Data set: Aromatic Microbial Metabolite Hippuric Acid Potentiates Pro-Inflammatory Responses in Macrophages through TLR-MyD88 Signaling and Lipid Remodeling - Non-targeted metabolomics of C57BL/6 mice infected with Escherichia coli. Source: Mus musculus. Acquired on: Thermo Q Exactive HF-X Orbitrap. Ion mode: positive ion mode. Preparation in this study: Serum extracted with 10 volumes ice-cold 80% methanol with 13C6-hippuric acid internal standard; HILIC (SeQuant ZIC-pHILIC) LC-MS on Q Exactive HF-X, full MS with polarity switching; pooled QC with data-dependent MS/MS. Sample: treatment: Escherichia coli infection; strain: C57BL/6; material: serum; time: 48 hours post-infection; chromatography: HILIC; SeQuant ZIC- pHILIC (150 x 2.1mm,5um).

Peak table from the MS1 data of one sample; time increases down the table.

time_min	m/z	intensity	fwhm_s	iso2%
1.30	147.1172	1.4e6	7	-
1.30	75.8068	1.4e6	6	-
1.30	173.1330	1.4e6	6	-
1.30	336.2539	1.4e6	7	-
1.30	147.0808	1.4e6	8	-
1.30	135.1172	1.3e6	8	-
1.30	201.1643	1.3e6	7	-
1.30	213.1643	1.2e6	7	-
1.30	223.1698	1.2e6	31	-
1.30	187.1123	1.2e6	7	-
1.30	93.0702	1.1e6	8	-
1.30	129.0702	1.1e6	7	-
1.30	149.1329	1.1e6	8	-
1.30	315.2325	1.1e6	6	-
1.30	75.8075	1.1e6	6	-
1.30	191.1072	1.0e6	7	-
1.30	201.1279	1.0e6	6	-
1.30	299.2013	9.7e5	6	-
1.30	233.1542	9.6e5	7	-
1.30	316.2852	9.3e5	7	-
1.30	165.0915	9.0e5	8	-
1.30	364.2853	9.0e5	7	-
1.30	570.3032	8.8e5	6	-
1.30	229.1593	8.6e5	7	-
1.30	291.2113	8.2e5	6	-
1.30	407.1456	8.2e5	7	-
1.30	175.1123	8.0e5	7	-
1.30	199.1486	7.9e5	6	-
1.30	81.8068	7.4e5	6	-
1.30	143.0860	6.8e5	6	-
1.30	321.2431	6.5e5	10	-
1.30	171.1172	6.4e5	6	-
1.30	183.1174	6.1e5	4	-
1.30	409.3320	6.1e5	7	-
1.30	157.1016	6.0e5	8	-
1.30	81.8076	5.7e5	6	-
1.30	115.0546	5.6e5	10	-
1.30	169.1016	5.6e5	6	-
1.30	273.1855	5.3e5	6	-
1.30	485.2501	5.2e5	4	-
